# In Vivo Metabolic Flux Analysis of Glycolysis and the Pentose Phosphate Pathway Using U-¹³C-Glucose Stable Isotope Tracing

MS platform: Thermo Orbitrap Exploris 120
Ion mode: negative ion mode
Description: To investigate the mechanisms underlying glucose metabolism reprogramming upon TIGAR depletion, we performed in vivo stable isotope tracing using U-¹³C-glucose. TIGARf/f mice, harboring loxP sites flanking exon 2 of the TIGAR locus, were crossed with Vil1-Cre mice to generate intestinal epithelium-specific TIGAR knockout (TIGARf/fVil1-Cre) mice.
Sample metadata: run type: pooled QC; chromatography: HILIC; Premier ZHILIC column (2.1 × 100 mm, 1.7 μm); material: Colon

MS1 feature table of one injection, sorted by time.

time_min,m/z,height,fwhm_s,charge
0.40,438.2688,3.3e5,3,-
0.40,986.7753,3.1e5,4,-
0.40,621.4286,2.7e5,5,-
0.40,597.4279,2.6e5,4,-
0.40,984.7612,2.5e5,3,-
0.40,676.4135,2.4e5,4,-
0.40,922.6462,2.4e5,5,-
0.40,782.5332,1.9e5,4,-
0.40,919.6302,1.6e5,3,-
0.40,405.2675,1.4e5,6,-
0.40,534.2829,1.2e5,3,-
0.40,681.4451,1.2e5,4,-
0.40,505.3460,1.2e5,3,-
0.41,741.5259,3.0e5,3,-
0.41,555.4404,2.8e5,2,-
0.41,678.4282,2.7e5,5,-
0.41,872.6295,2.1e5,3,1
0.41,535.2130,2.0e5,3,-
0.41,599.4435,1.9e5,5,-
0.41,830.5886,1.9e5,6,-
0.41,712.4918,1.8e5,4,-
0.41,573.4277,1.7e5,2,-
0.41,529.4246,1.6e5,3,-
0.41,504.2636,1.5e5,3,-
0.41,611.4385,1.5e5,2,-
0.41,778.5618,1.4e5,4,-
0.41,777.5479,1.1e5,3,-
0.41,481.1910,9.1e4,5,-
0.42,491.2894,2.9e5,4,-
0.42,803.5608,2.5e5,7,-
0.42,406.2628,2.4e5,6,-
0.42,921.6432,2.2e5,4,-
0.42,652.4133,1.9e5,4,-
0.42,421.2360,1.7e5,5,-
0.42,874.4892,1.7e5,5,1
0.42,704.4437,1.3e5,4,-
0.42,393.2412,1.3e5,3,-
0.42,531.4392,1.0e5,3,-
0.42,419.1529,9.2e4,2,-
0.43,509.1975,2.0e5,5,-
0.43,734.4612,1.5e5,3,-
0.43,542.2893,1.5e5,5,-
0.43,899.4929,1.5e5,5,-
0.43,461.3630,1.5e5,5,-
0.43,481.2105,9.9e4,4,-
0.43,404.2474,9.4e4,4,-
0.43,455.1940,3.5e5,7,-
0.43,632.3545,2.7e5,5,1
0.43,457.1916,1.5e5,5,-
0.43,983.8141,1.2e5,2,-
0.43,403.2256,1.0e5,5,-
0.43,738.4587,8.3e4,3,-
0.43,395.2567,7.8e4,4,-
0.44,447.3480,2.0e5,5,-
0.44,687.5439,1.0e5,3,-
0.45,522.3194,1.8e5,5,-
0.45,431.3165,1.8e5,4,-
0.45,490.2938,1.6e5,6,-
0.45,787.5967,1.5e5,4,-
0.45,747.5620,1.5e5,6,-
0.45,520.3035,1.0e5,3,-
0.45,482.2089,9.9e4,4,-
0.46,608.3568,2.9e5,4,-
0.46,652.3823,1.8e5,4,-
0.46,620.3563,1.5e5,3,-
0.46,680.4132,1.2e5,4,-
0.46,494.2891,9.5e4,4,-
0.46,511.3635,9.4e4,2,-
0.46,606.3415,2.6e5,4,-
0.46,654.3400,1.5e5,3,-
0.46,445.3325,1.3e5,3,-
0.46,429.3010,1.2e5,4,-
0.46,622.3723,1.1e5,4,-
0.46,465.2819,9.0e4,3,-
0.46,499.3069,8.7e4,3,-
0.46,797.5423,8.6e4,3,-
0.46,601.4106,8.5e4,4,-
0.46,993.5366,6.3e4,3,-
0.47,596.3574,3.4e5,5,1
0.47,760.5675,3.0e5,5,-
0.47,666.4705,2.1e5,4,-
0.47,451.2659,2.1e5,3,-
0.47,762.5318,2.0e5,2,-
0.47,764.4347,1.8e5,2,-
0.47,733.5490,1.5e5,4,-
0.47,652.1982,1.4e5,2,-
0.47,662.4405,1.4e5,4,-
0.48,828.6127,3.2e5,4,-
0.48,650.4392,2.4e5,3,-
0.48,441.3009,2.4e5,4,-
0.48,658.4098,2.3e5,6,1
0.48,631.3805,2.1e5,5,-
0.48,641.0904,1.6e5,7,-
0.48,660.4231,1.4e5,3,-
0.49,560.3321,1.3e5,5,-
0.49,535.3042,3.2e5,5,-
0.49,664.4553,3.1e5,5,1
0.49,758.3381,2.9e5,3,-
0.49,472.2185,2.8e5,4,-
0.49,539.3557,2.8e5,3,-
0.49,800.5794,2.5e5,5,-
0.49,822.5645,1.8e5,5,-
0.49,621.4003,1.7e5,3,-
0.50,526.2567,3.3e5,4,-
0.50,664.3798,3.2e5,3,-
0.50,634.4076,3.1e5,7,-
0.50,759.3382,2.9e5,4,1
0.50,981.7061,2.4e5,2,-
0.50,978.6774,2.3e5,3,-
0.50,832.5086,1.4e5,4,-
0.51,584.3570,3.3e5,6,-
0.51,628.3609,2.3e5,5,-
0.51,907.5325,2.1e5,4,-
0.51,911.5617,2.0e5,4,-
0.51,522.3569,1.9e5,2,-
0.51,503.2645,1.7e5,4,-
0.52,632.3918,3.1e5,5,-
0.52,523.3040,2.1e5,2,-
0.52,807.5014,3.6e5,6,1
0.52,1023.6039,2.8e5,3,-
0.52,495.3277,2.7e5,6,-
0.52,638.2757,2.2e5,4,-
0.53,562.3879,2.6e5,4,-
0.53,952.6636,2.3e5,3,-
0.54,530.3033,2.9e5,2,-
0.55,469.2564,3.1e5,3,-
0.55,479.2631,3.0e5,6,-
0.55,532.3019,2.9e5,6,-
0.55,496.2754,3.6e5,2,-
0.55,434.2670,3.5e5,2,-
0.55,448.2834,2.7e5,3,-
0.55,606.7780,2.5e5,2,-
0.56,917.5986,3.3e5,2,-
0.56,499.2662,2.6e5,4,-
0.58,758.3374,2.1e5,7,-
0.58,570.3666,1.6e5,3,-
0.58,833.4534,1.2e5,5,-
0.59,838.5593,2.7e5,8,-
0.59,405.2060,2.1e5,4,-
0.59,569.2155,1.8e5,3,-
0.59,513.2712,2.6e5,3,-
0.59,597.2492,2.1e5,14,-
0.59,442.2063,2.1e5,58,-
0.59,815.5628,1.5e5,9,-
0.59,497.3087,1.4e5,5,-
0.60,410.2388,2.0e5,10,-
0.60,1019.6284,1.6e5,21,-
0.60,760.3376,1.6e5,11,-
0.60,468.2726,1.3e5,5,-
0.61,663.3177,2.4e5,7,1
0.61,637.3522,1.6e5,11,-
0.61,699.3154,1.6e5,10,-
0.61,843.5136,1.2e5,5,-
0.61,746.5111,9.3e4,8,-
0.62,463.2833,9.4e4,6,-
0.62,733.3091,1.4e5,9,-
0.62,1025.6340,8.2e4,10,-
0.63,759.3375,2.8e5,12,-
0.63,504.2642,1.5e5,10,-
0.63,638.4385,8.4e4,6,-
0.64,855.5017,1.3e5,7,-
0.64,680.3537,1.2e5,7,-
0.64,653.3272,9.7e4,10,-
0.65,664.3796,1.8e5,10,-
0.65,581.3206,8.0e4,8,-
0.65,831.5013,7.6e4,4,-
0.66,638.2760,1.5e5,10,1
0.67,712.1853,1.0e5,14,-
0.67,870.6182,1.0e5,3,-
0.67,423.2715,4.8e4,2,-
0.67,712.3353,4.8e4,10,-
0.67,640.2922,3.2e5,14,1
0.67,652.3231,3.0e5,13,-
0.67,585.3535,1.9e5,14,-
0.67,949.6153,1.3e5,7,-
0.67,480.2643,1.2e5,4,-
0.67,560.2979,1.0e5,12,-
0.67,542.2910,1.0e5,13,-
0.67,555.2898,9.9e4,6,-
0.67,722.3997,8.1e4,3,-
0.67,438.2686,7.9e4,2,-
0.67,443.1704,7.6e4,10,-
0.67,465.2837,7.5e4,5,-
0.68,532.2999,1.9e5,13,-
0.68,867.5940,1.7e5,9,-
0.68,989.6577,1.3e5,3,-
0.68,839.5624,1.2e5,6,-
0.68,599.3763,9.8e4,3,-
0.68,789.5469,9.3e4,7,-
0.68,917.5995,9.2e4,6,-
0.68,600.2035,9.0e4,9,-
0.68,474.3299,7.5e4,3,-
0.68,508.3046,7.4e4,4,-
0.68,720.3830,7.0e4,4,-
0.68,563.2261,6.2e4,2,-
0.68,435.3586,4.9e4,7,-
0.69,960.6508,8.0e4,5,-
0.71,692.3171,1.3e5,4,-
0.71,562.3120,1.2e5,9,-
0.71,697.2994,7.6e4,5,-
